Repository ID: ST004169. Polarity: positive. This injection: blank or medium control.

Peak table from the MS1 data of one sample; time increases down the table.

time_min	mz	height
13.01	119.0852	2.3e4
13.01	211.0103	1.0e4
13.01	215.1024	9.1e3
13.04	199.0964	1.1e4
13.04	111.1171	1.1e4
13.07	153.0769	1.2e4
13.07	171.1204	1.2e4
13.07	114.0552	1.2e4
13.07	250.9872	1.1e4
13.07	269.2106	1.1e4
13.11	139.0751	3.3e4
13.11	101.1077	1.6e4
13.11	159.1572	1.4e4
13.11	201.1120	1.1e4
13.14	118.0906	2.7e4
13.14	126.0775	1.5e4
13.14	285.1804	1.5e4
13.14	186.2215	1.1e4
13.18	203.0813	1.0e4
13.18	126.0744	8.7e3
13.21	173.1647	1.4e4
13.21	181.0395	1.3e4
13.21	218.1020	8.9e3
13.21	250.0244	8.7e3
13.24	137.0590	1.2e4
13.24	152.0998	9.4e3
13.28	272.1488	1.4e4
13.28	82.0140	1.3e4
13.28	186.9439	1.2e4
13.28	99.0809	9.7e3
13.28	238.1798	9.4e3
13.28	98.0968	9.3e3
13.28	135.0804	8.5e3
13.31	275.0905	2.3e4
13.31	274.0565	1.5e4
13.31	197.0083	1.4e4
13.31	276.1798	1.3e4
13.31	197.1171	1.2e4
13.31	194.1288	1.1e4
13.31	85.0401	1.1e4
13.31	274.2007	9.5e3
13.34	141.0508	5.3e4
13.34	124.0412	4.1e4
13.34	212.1048	1.5e4
13.37	227.2114	1.5e4
13.37	212.0327	1.1e4
13.37	150.0772	1.0e4
13.37	282.2787	9.8e3
13.41	118.0821	2.7e4
13.41	222.1486	1.4e4
13.41	224.1277	1.1e4
13.44	123.0808	7.4e4
13.44	241.1431	1.4e4
13.44	149.0596	1.1e4
13.44	316.1748	1.1e4
13.44	119.0926	1.0e4
13.47	235.0801	1.5e4
13.47	119.0605	1.1e4
13.47	199.1076	9.5e3
13.51	288.1800	1.7e4
13.51	127.0752	1.2e4
13.51	142.9480	9.9e3
13.51	157.0859	8.1e3
13.54	203.0813	1.1e4
13.54	179.0537	9.4e3
13.57	139.0752	4.3e4
13.57	155.1541	1.7e4
13.57	146.0599	1.4e4
13.57	155.0562	1.3e4
13.57	83.0582	1.2e4
13.57	162.0760	1.1e4
13.57	129.1386	8.6e3
13.61	85.0765	1.5e4
13.61	175.1189	9.8e3
13.61	304.2478	9.2e3
13.64	138.0297	2.9e4
13.64	235.1368	1.3e4
13.64	226.1434	1.3e4
13.64	137.0590	1.2e4
13.67	182.1174	1.5e4
13.67	256.0586	1.1e4
13.67	304.1751	1.1e4
13.67	143.1066	1.0e4
13.67	285.1805	9.8e3
13.71	118.0823	2.5e4
13.71	164.9812	1.2e4
13.71	129.0910	1.0e4
13.71	248.1695	9.0e3
13.74	167.0814	1.5e4
13.74	197.0083	1.5e4
13.74	139.0946	1.4e4
13.74	204.1228	1.4e4
13.74	212.1643	1.3e4
13.77	118.0907	2.6e4
13.77	291.0681	1.2e4
13.77	253.1794	1.2e4
13.80	100.0761	8.6e4
13.80	185.0919	1.3e4
13.80	276.1800	1.2e4
13.80	255.1950	1.1e4
13.80	168.1131	9.5e3
13.80	171.1204	9.1e3
13.84	247.0961	1.5e4
13.84	210.1002	1.0e4
13.84	215.1024	9.5e3
13.87	198.1123	1.2e4
13.87	108.0685	1.1e4
13.91	241.1430	1.4e4
13.91	181.0969	1.3e4
13.91	94.0455	1.1e4
13.94	198.0170	2.1e4
13.94	199.0963	1.2e4
13.94	251.1538	1.1e4
13.94	103.1314	1.0e4
13.97	134.1175	1.3e4
13.97	221.1258	1.3e4
14.01	152.0997	1.2e4
14.01	135.0803	1.2e4
14.01	274.2008	9.8e3
14.01	87.0922	8.6e3
14.04	141.0508	4.6e4
14.04	119.0605	1.1e4
14.04	243.2178	9.9e3
14.08	118.0822	2.7e4
14.08	183.0098	1.4e4
14.08	203.0064	1.4e4
14.08	215.0941	1.2e4
14.08	193.1222	1.1e4
14.08	174.1488	1.1e4
14.08	103.0505	9.5e3
14.11	101.1158	1.0e4
14.11	202.9634	8.9e3
14.14	130.0611	1.3e4
14.14	181.0396	1.2e4
14.14	155.0561	1.0e4
14.14	85.0846	8.9e3
14.14	122.0836	8.8e3
14.18	267.1586	1.3e4
14.18	212.1641	1.2e4
14.18	230.9161	9.5e3
14.21	146.0599	1.4e4
14.21	127.0746	1.3e4
14.21	266.2322	1.2e4
14.21	194.0051	9.8e3
14.24	304.1749	1.0e4
14.24	123.0367	9.5e3
14.28	124.0412	4.2e4
14.28	196.1178	2.3e4
14.28	224.1853	1.5e4
14.28	206.1021	1.4e4
14.28	133.0760	1.3e4
14.28	208.1541	1.2e4
14.28	119.1181	1.1e4
14.28	108.0686	1.0e4
14.28	164.0631	9.2e3
14.31	257.9323	7.4e4
14.31	274.9587	2.0e4
14.31	262.8877	1.7e4
14.31	272.1851	1.3e4
14.31	151.0324	1.3e4
14.31	203.9555	1.2e4
14.38	139.0752	4.2e4
14.38	169.0017	2.2e4
14.38	138.0297	2.1e4
14.38	212.0237	1.4e4
14.38	149.1283	8.8e3
14.38	215.1276	8.4e3
14.41	212.1277	1.4e4
14.41	137.0590	1.2e4
14.41	82.0140	1.2e4
14.41	290.2685	1.1e4
14.41	173.1001	1.1e4
14.41	195.0876	9.8e3
14.41	157.0859	8.1e3
14.44	192.1017	9.9e3
14.48	238.1797	1.1e4
14.51	100.0761	8.1e4
14.51	198.0008	1.5e4
14.51	256.1539	1.4e4
14.51	133.0995	1.4e4
14.51	162.0760	1.2e4
14.51	203.0813	1.1e4
14.51	168.1130	1.0e4
14.55	124.0524	1.8e4
14.55	267.1586	1.3e4
14.55	190.1437	1.1e4
14.55	183.1378	1.1e4
14.55	150.0774	1.1e4
14.61	89.1078	7.4e4
14.61	124.0412	4.2e4
14.61	216.9790	1.6e4
14.61	173.1648	1.4e4
14.61	98.0968	1.3e4
14.61	228.1591	1.2e4
14.65	337.8982	1.8e4
14.65	212.1054	1.7e4
14.68	132.0767	5.1e4
14.68	209.1534	1.6e4
14.68	316.1749	1.2e4
14.68	181.0970	1.0e4
